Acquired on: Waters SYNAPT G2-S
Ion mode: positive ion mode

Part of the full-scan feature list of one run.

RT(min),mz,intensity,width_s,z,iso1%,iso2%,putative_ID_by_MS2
0.59,129.014,1.6e4,16,-,-,-,
0.59,144.991,7.1e3,13,-,-,-,
0.59,110.071,6.1e3,21,-,-,-,
0.67,114.066,3.8e5,16,-,-,-,
0.67,118.086,4.9e4,16,-,-,-,
0.67,140.068,8.0e3,29,-,-,-,
0.67,129.066,7.1e3,20,-,-,-,
0.73,144.102,3.3e6,12,1,6,-,
0.73,212.102,4.1e4,12,-,-,-,
0.73,166.084,1.3e4,29,-,-,-,
0.73,124.087,1.1e4,29,-,-,-,
0.73,182.057,8.0e3,21,-,-,-,
0.73,171.076,7.8e3,12,-,-,-,
0.73,127.050,6.2e3,12,-,-,-,
0.73,218.987,4.5e3,16,-,-,-,
0.73,203.051,4.4e3,12,-,-,-,
0.73,314.083,4.1e3,16,-,-,-,
0.73,164.920,3.6e3,16,-,-,-,
0.73,197.053,3.4e3,12,-,-,-,
0.73,244.078,2.9e3,16,-,-,-,
0.79,153.065,1.3e5,21,-,-,-,
0.79,142.086,1.1e5,12,-,-,-,
0.79,170.092,5.5e4,24,-,-,-,
0.79,137.045,4.1e4,16,-,-,-,
0.79,146.081,3.8e4,16,-,-,-,
0.79,217.154,3.1e4,21,-,-,-,
0.79,100.076,2.5e4,16,-,-,-,
0.79,182.079,2.4e4,29,-,-,-,
0.79,144.065,1.4e4,12,-,-,-,
0.79,231.144,1.3e4,24,-,-,-,
0.79,116.070,1.2e4,16,-,-,-,
0.79,160.133,1.2e4,16,-,-,-,
0.79,128.070,1.1e4,12,-,-,-,
0.79,231.096,9.2e3,12,-,-,-,
0.79,114.055,8.9e3,16,-,-,-,
0.79,125.071,8.1e3,16,-,-,-,
0.79,130.049,8.1e3,25,-,-,-,
0.79,143.118,7.8e3,12,-,-,-,
0.79,269.123,6.3e3,12,-,-,-,
0.79,158.128,6.0e3,20,-,-,-,
0.79,277.088,5.8e3,16,-,-,-,
0.79,156.076,4.6e3,29,-,-,-,
0.79,130.086,4.3e3,21,-,-,-,
0.79,169.060,3.8e3,16,-,-,-,
0.79,123.055,3.7e3,16,-,-,-,
0.79,245.076,3.3e3,29,-,-,-,
0.79,172.096,2.9e3,28,-,-,-,
0.79,187.108,2.7e3,12,-,-,-,
0.88,252.971,8.3e3,20,-,-,-,
0.88,221.091,5.5e3,21,-,-,-,
0.88,230.989,4.9e3,17,-,-,-,
0.88,204.085,3.4e3,17,-,-,-,
0.88,152.031,3.3e3,17,-,-,-,
0.88,226.068,3.2e3,13,-,-,-,
0.93,215.015,1.8e5,20,1,6,-,
0.93,236.997,2.4e4,20,-,-,-,
0.93,423.006,1.6e4,17,-,-,-,
0.93,393.980,1.5e4,17,-,-,-,
0.93,153.040,9.6e3,17,-,-,-,
0.93,201.955,7.4e3,16,-,-,-,
0.93,132.987,4.5e3,17,-,-,-,
0.93,226.118,4.5e3,17,-,-,-,
1.01,139.002,6.4e3,20,-,-,-,
1.07,160.107,4.7e4,12,-,-,-,
1.07,367.147,4.5e4,20,1,19,3,
1.07,146.081,2.5e4,16,-,-,-,
1.07,344.057,2.4e4,12,-,-,-,
1.07,136.075,2.3e4,12,-,-,-,C8H10NO+
1.07,165.054,1.4e4,16,-,-,-,
1.07,123.044,1.3e4,16,-,-,-,
1.07,182.080,1.1e4,16,-,-,-,
1.07,147.043,8.7e3,16,-,-,-,
1.07,101.059,5.1e3,16,-,-,-,
1.07,407.113,4.7e3,16,-,-,-,
1.07,247.106,4.4e3,20,-,-,-,
1.07,383.092,4.0e3,20,-,-,-,
1.15,262.036,1.7e4,12,-,-,-,
1.15,204.133,1.6e4,15,-,-,-,
1.15,216.032,1.6e4,12,1,9,-,
1.15,231.083,1.6e4,15,1,9,-,
1.15,284.018,1.0e4,12,-,-,-,
1.15,204.062,4.7e3,15,-,-,-,
1.15,389.129,4.2e3,20,1,23,-,
1.15,112.050,4.1e3,35,-,-,-,
1.15,306.000,4.1e3,20,-,-,-,
1.21,241.153,4.1e4,33,-,-,-,
1.26,170.092,5.5e4,15,1,8,-,
1.26,247.128,1.6e4,20,-,-,-,
1.26,100.075,8.4e3,15,-,-,-,
1.26,142.097,6.3e3,15,-,-,-,
1.26,136.061,4.3e3,15,-,-,-,
1.26,365.171,4.2e3,15,-,-,-,
1.26,159.148,4.2e3,12,-,-,-,
1.26,367.061,3.7e3,20,-,-,-,
1.26,269.109,3.6e3,15,-,-,-,
1.26,230.101,3.6e3,20,-,-,-,
1.26,245.159,3.1e3,15,-,-,-,
1.34,174.123,1.2e5,20,1,6,1,
1.34,136.039,2.2e4,16,-,-,-,
1.34,326.085,8.9e3,16,-,-,-,
1.34,330.058,7.2e3,13,-,-,-,
1.34,154.049,6.8e3,16,-,-,-,
1.34,175.047,3.1e3,16,-,-,-,
1.34,260.057,2.8e3,28,-,-,-,
1.40,153.065,1.6e5,13,1,7,-,
1.40,173.078,3.4e4,16,1,7,-,
1.40,144.065,1.3e4,16,1,8,-,
1.40,181.049,4.3e3,20,-,-,-,
1.40,110.060,4.1e3,13,-,-,-,
1.40,104.070,3.4e3,13,-,-,-,
1.40,143.081,2.8e3,13,-,-,-,
1.48,276.143,5.0e4,16,1,13,-,
1.48,182.066,2.3e4,16,-,-,-,
1.48,343.061,2.0e4,16,-,-,-,
1.48,239.099,1.4e4,16,-,-,-,
1.48,166.049,7.4e3,16,-,-,-,
1.48,168.063,7.1e3,16,-,-,-,
1.48,184.059,4.1e3,23,-,-,-,
1.48,187.057,4.0e3,16,-,-,-,
1.48,233.112,2.8e3,13,-,-,-,
1.54,407.113,2.5e4,16,-,-,-,
1.54,203.081,2.4e4,16,1,14,-,C11H11N2O2+
1.54,218.138,2.3e4,12,-,-,-,
1.54,257.112,1.4e4,13,1,13,-,
1.54,221.091,1.3e4,16,-,-,-,
1.54,175.086,1.2e4,16,-,-,-,
1.54,145.049,6.7e3,20,-,-,-,
1.54,130.065,6.2e3,16,-,-,-,
1.54,260.148,5.2e3,12,-,-,-,
1.54,158.059,4.5e3,16,-,-,-,
1.54,159.064,3.4e3,16,-,-,-,
1.62,139.050,5.3e3,12,-,-,-,
1.62,125.023,4.7e3,20,-,-,-,
1.62,254.111,3.7e3,15,-,-,-,
1.67,262.164,1.2e5,17,-,-,-,
1.67,160.096,1.0e4,20,-,-,-,
1.67,223.104,5.4e3,17,-,-,-,
1.67,226.068,4.6e3,20,-,-,-,
1.67,245.095,3.6e3,17,-,-,-,
1.73,367.148,2.7e4,20,-,-,-,
1.73,288.142,1.4e4,12,-,-,-,
1.73,334.110,1.0e4,15,-,-,-,
1.73,167.056,8.8e3,12,-,-,-,
1.73,169.035,6.8e3,12,-,-,-,
1.73,245.149,5.7e3,20,-,-,-,
1.73,251.101,4.7e3,24,-,-,-,
1.73,209.091,3.9e3,15,-,-,-,
1.73,226.117,3.2e3,15,-,-,-,
1.73,210.075,2.7e3,40,-,-,-,
1.81,120.080,3.4e5,17,1,7,-,
1.81,180.087,2.6e5,12,-,-,-,
1.81,166.086,4.0e4,17,1,10,-,
1.81,103.054,3.7e4,20,-,-,-,
1.81,137.045,3.1e4,17,-,-,-,
1.81,312.128,2.8e4,15,-,-,-,
1.81,100.075,1.9e4,20,-,-,-,
1.81,154.049,1.1e4,25,-,-,-,
1.81,175.086,1.1e4,12,-,-,-,
1.81,316.094,9.3e3,12,-,-,-,
1.81,366.175,8.7e3,20,-,-,-,
1.81,182.079,8.3e3,17,-,-,-,
1.81,169.097,7.5e3,20,-,-,-,
1.81,256.117,6.1e3,20,-,-,-,
1.81,273.059,5.6e3,29,-,-,-,
1.81,213.073,4.8e3,17,-,-,-,
1.81,181.070,4.5e3,20,-,-,-,
1.81,375.221,4.2e3,12,-,-,-,
1.81,131.049,3.7e3,32,-,-,-,
1.81,375.185,3.5e3,20,-,-,-,
1.81,200.127,3.4e3,20,-,-,-,
1.81,334.184,2.8e3,12,-,-,-,
1.81,225.097,2.6e3,20,-,-,-,
1.87,302.158,1.3e5,13,-,-,-,
1.87,248.094,3.3e4,22,-,-,-,
1.87,279.132,2.3e4,22,-,-,-,
1.87,274.163,2.0e4,20,-,-,-,
1.87,171.063,1.6e4,17,-,-,-,
1.87,401.139,1.2e4,13,1,21,-,
1.87,399.123,1.2e4,22,-,-,-,
1.87,255.133,1.1e4,12,-,-,-,
1.87,223.095,1.0e4,12,-,-,-,
1.87,129.054,9.9e3,17,-,-,-,
1.87,107.049,9.6e3,17,-,-,-,
1.87,153.054,8.4e3,17,-,-,-,
1.87,231.083,8.1e3,17,-,-,-,
1.87,303.094,7.8e3,17,-,-,-,
1.87,184.096,7.7e3,17,-,-,-,
1.87,188.034,7.5e3,29,-,-,-,
1.87,240.122,7.5e3,17,-,-,-,
1.87,217.103,6.6e3,20,-,-,-,
1.87,165.054,6.0e3,17,-,-,-,
1.87,274.091,5.9e3,17,-,-,-,
1.87,150.055,5.6e3,36,-,-,-,
1.87,381.076,5.0e3,17,-,-,-,
1.87,243.133,4.9e3,12,-,-,-,
1.87,297.139,4.7e3,25,-,-,-,
1.87,204.086,4.6e3,25,-,-,-,
1.87,194.117,3.9e3,13,-,-,-,
1.87,213.122,3.4e3,22,-,-,-,
1.87,156.076,3.0e3,29,-,-,-,
1.87,126.091,2.9e3,22,-,-,-,
1.87,368.141,2.8e3,24,-,-,-,
1.87,122.027,2.7e3,29,-,-,-,
1.87,299.107,2.6e3,25,-,-,-,
1.95,188.070,2.4e5,17,1,11,-,
1.95,247.128,2.1e5,17,-,-,-,
1.95,146.060,1.1e5,13,-,-,-,C9H8NO+
1.95,201.122,1.0e5,17,-,-,-,
1.95,136.039,6.1e4,24,-,-,-,
1.95,132.044,5.7e4,20,-,-,-,
1.95,121.028,5.3e4,17,-,-,-,
1.95,144.080,3.3e4,22,-,-,-,
1.95,205.096,3.2e4,17,-,-,-,
1.95,118.065,2.9e4,17,-,-,-,
1.95,151.038,2.4e4,24,-,-,-,
1.95,281.098,2.2e4,32,-,-,-,
1.95,283.127,2.0e4,17,-,-,-,
1.95,343.097,1.8e4,20,-,-,-,
1.95,302.194,1.7e4,17,1,15,-,
1.95,229.117,1.5e4,17,-,-,-,
1.95,265.117,1.4e4,13,-,-,-,
1.95,170.059,1.4e4,25,-,-,-,
1.95,344.204,1.1e4,17,-,-,-,
1.95,172.096,9.8e3,25,-,-,-,
1.95,137.059,9.6e3,17,-,-,-,
1.95,130.049,9.5e3,22,-,-,-,
1.95,218.041,9.3e3,12,-,-,-,
1.95,134.060,7.8e3,22,-,-,-,
1.95,116.070,7.7e3,37,-,-,-,
1.95,255.083,7.6e3,29,-,-,-,
1.95,215.088,5.7e3,17,-,-,-,
1.95,326.130,5.7e3,20,-,-,-,
1.95,196.060,5.5e3,12,-,-,-,
1.95,238.106,4.9e3,22,-,-,-,
1.95,183.112,4.9e3,17,-,-,-,
1.95,123.044,4.6e3,22,-,-,-,
1.95,211.107,4.1e3,17,-,-,-,
1.95,267.132,3.9e3,17,-,-,-,
1.95,111.044,3.7e3,12,-,-,-,
1.95,115.054,3.7e3,22,-,-,-,
1.95,155.069,3.3e3,13,-,-,-,
1.95,117.057,3.3e3,20,-,-,-,
1.95,139.038,2.9e3,32,-,-,-,
1.95,145.063,2.8e3,22,-,-,-,
1.95,110.071,2.8e3,25,-,-,-,
1.95,125.059,2.7e3,22,-,-,-,
2.01,211.057,3.3e5,20,-,-,-,
2.01,316.174,8.9e4,12,-,-,-,
2.01,162.054,6.0e4,12,-,-,-,C9H8NO2+
2.01,281.111,3.4e4,20,-,-,-,
2.01,385.144,2.9e4,24,1,17,-,
2.01,235.106,1.5e4,17,-,-,-,
2.01,339.069,1.5e4,25,-,-,-,
2.01,309.140,1.1e4,24,-,-,-,
2.01,281.148,1.1e4,25,-,-,-,
2.01,253.116,8.8e3,36,-,-,-,
2.01,196.094,8.0e3,17,-,-,-,
2.01,325.125,7.0e3,37,-,-,-,
2.01,154.085,4.8e3,37,-,-,-,
2.01,207.064,4.2e3,20,-,-,-,
2.01,326.158,2.6e3,37,-,-,-,
2.09,244.153,2.7e5,16,-,-,-,
2.09,288.179,7.1e4,20,-,-,-,
2.09,185.080,4.8e4,34,-,-,-,
2.09,346.220,1.4e4,12,-,-,-,
2.09,193.048,5.5e3,32,-,-,-,
2.09,273.093,5.1e3,29,-,-,-,
2.09,134.096,5.0e3,29,-,-,-,
2.09,425.138,4.3e3,32,-,-,-,
2.09,327.140,4.1e3,12,-,-,-,
2.09,357.114,4.1e3,49,-,-,-,
2.09,403.154,4.1e3,20,-,-,-,
2.09,259.113,3.7e3,24,-,-,-,
2.09,209.115,3.6e3,37,-,-,-,
2.09,252.084,3.0e3,17,-,-,-,
2.09,175.147,2.7e3,12,-,-,-,
2.15,197.128,2.7e4,17,-,-,-,
2.15,192.065,2.0e4,20,-,-,-,C10H10NO3+
2.15,149.059,7.2e3,25,-,-,-,
2.15,177.054,6.4e3,34,-,-,-,
2.15,423.125,4.6e3,17,-,-,-,
2.15,121.064,2.8e3,34,-,-,-,
2.15,174.054,2.7e3,57,-,-,-,
2.21,229.154,1.2e4,16,-,-,-,
2.21,263.101,1.1e4,46,-,-,-,
2.21,381.113,8.7e3,20,-,-,-,
2.21,439.155,8.6e3,29,-,-,-,
2.21,152.070,6.9e3,20,-,-,-,
2.21,255.102,6.2e3,37,-,-,-,
2.21,342.189,6.0e3,36,-,-,-,
2.21,223.132,4.9e3,29,-,-,-,
2.21,214.086,4.3e3,20,-,-,-,
2.21,379.097,3.3e3,20,-,-,-,
2.29,130.050,1.6e6,13,-,-,-,
2.29,136.075,2.2e5,17,-,-,-,
2.29,129.065,2.1e5,13,-,-,-,
2.29,147.076,1.1e5,13,-,-,-,
2.29,263.138,3.8e4,12,-,-,-,
2.29,340.174,1.0e4,17,1,19,-,
2.29,300.179,9.1e3,17,-,-,-,
2.29,322.130,5.0e3,17,-,-,-,
2.29,259.074,4.5e3,20,-,-,-,
2.29,421.108,3.0e3,17,-,-,-,
2.35,118.065,7.7e4,17,-,-,-,
2.35,283.114,5.7e4,17,1,15,10,
2.35,243.133,5.5e4,22,-,-,-,
2.35,105.033,4.6e4,20,-,-,-,
2.35,226.106,2.8e4,25,-,-,-,
2.35,267.120,1.4e4,17,-,-,-,
2.35,397.108,1.3e4,17,-,-,-,
2.35,395.092,1.0e4,20,-,-,-,
2.35,123.044,6.6e3,17,-,-,-,
2.35,309.130,6.6e3,25,1,15,-,
2.35,301.115,5.9e3,34,-,-,-,
2.35,251.138,5.8e3,44,-,-,-,
2.35,290.195,4.6e3,32,-,-,-,
2.35,180.064,4.5e3,42,-,-,-,
2.35,467.186,4.2e3,25,-,-,-,
2.35,311.145,3.4e3,49,-,-,-,
2.35,265.140,3.1e3,17,-,-,-,
2.35,219.062,2.9e3,20,-,-,-,
2.35,353.155,2.8e3,44,-,-,-,
2.35,229.104,2.8e3,24,-,-,-,
2.43,326.194,1.4e4,17,-,-,-,
2.43,285.129,8.2e3,42,-,-,-,
2.43,281.098,7.0e3,20,-,-,-,
2.43,425.175,6.7e3,29,1,22,-,
2.43,183.100,5.2e3,29,-,-,-,
2.43,165.090,4.3e3,42,-,-,-,
2.43,137.096,2.9e3,29,-,-,-,
2.49,294.168,2.6e4,25,1,18,-,
2.49,385.108,1.1e4,22,-,-,-,
2.49,316.210,9.2e3,20,-,-,-,
2.49,209.077,8.1e3,17,-,-,-,
2.49,379.170,7.7e3,20,-,-,-,
2.49,346.221,7.0e3,17,-,-,-,
2.49,350.085,5.5e3,29,-,-,-,
2.49,441.170,3.4e3,37,-,-,-,
2.57,225.109,2.5e5,15,-,-,-,
2.57,302.194,5.0e4,15,-,-,-,
2.57,239.088,3.5e4,15,-,-,-,
2.57,146.059,1.6e4,15,-,-,-,
2.57,149.095,1.2e4,15,-,-,-,
2.57,196.094,9.0e3,37,-,-,-,
2.57,367.134,5.6e3,29,-,-,-,
2.57,167.106,5.0e3,32,-,-,-,
2.57,195.062,3.8e3,20,-,-,-,
2.57,131.085,3.7e3,42,-,-,-,
2.57,107.085,3.7e3,20,-,-,-,
2.57,318.226,3.5e3,24,-,-,-,
2.57,276.082,3.1e3,29,-,-,-,
2.57,121.101,3.1e3,32,-,-,-,
2.63,369.150,6.5e4,17,-,-,-,
2.63,130.049,4.6e4,17,-,-,-,
2.63,129.066,1.9e4,17,-,-,-,
2.63,427.154,9.5e3,17,1,20,-,
2.63,254.099,7.6e3,15,-,-,-,
2.63,211.143,6.9e3,37,-,-,-,
2.63,147.043,6.3e3,49,-,-,-,
2.63,269.134,5.9e3,25,-,-,-,
2.63,373.145,5.8e3,17,-,-,-,
2.63,346.129,4.7e3,20,-,-,-,
2.63,251.125,4.5e3,20,-,-,-,
2.63,339.178,3.9e3,20,-,-,-,
2.63,193.121,3.8e3,17,-,-,-,
2.63,323.108,2.7e3,45,-,-,-,
2.63,351.091,2.6e3,25,-,-,-,
2.69,328.210,2.4e4,15,1,19,-,
2.69,297.143,9.7e3,33,-,-,-,
2.69,387.124,8.6e3,15,-,-,-,
2.69,423.160,5.8e3,37,-,-,-,
2.69,192.101,3.9e3,25,-,-,-,
2.69,211.093,3.8e3,15,-,-,-,
2.69,119.085,3.5e3,32,-,-,-,
2.69,107.049,3.0e3,24,-,-,-,
2.69,290.139,2.8e3,20,-,-,-,
2.77,374.082,7.8e4,17,1,15,-,
2.77,235.168,7.2e4,17,-,-,-,
2.77,130.065,5.8e4,17,-,-,-,
2.77,199.020,2.7e4,17,-,-,-,
2.77,237.072,2.7e4,12,1,11,-,
2.77,451.191,2.6e4,17,1,21,-,
2.77,177.127,2.3e4,17,-,-,-,
2.77,429.209,1.3e4,21,1,26,-,
2.77,217.158,6.1e3,17,-,-,-,
2.77,105.070,3.4e3,45,-,-,-,
2.77,365.118,3.1e3,24,-,-,-,
2.83,239.125,9.3e3,24,-,-,-,
2.83,249.109,7.3e3,17,-,-,-,
2.83,307.114,5.9e3,24,-,-,-,
2.83,266.101,4.4e3,20,-,-,-,
2.83,197.079,4.0e3,17,-,-,-,
2.83,388.230,3.4e3,17,-,-,-,
2.83,421.144,2.7e3,21,-,-,-,
2.91,397.108,5.3e4,17,-,-,-,
2.91,305.109,4.2e4,21,-,-,-,
2.91,344.205,4.1e4,13,1,17,-,
2.91,221.078,3.0e4,17,-,-,-,
2.91,383.128,2.2e4,33,1,16,-,
2.91,163.075,1.3e4,17,-,-,-,
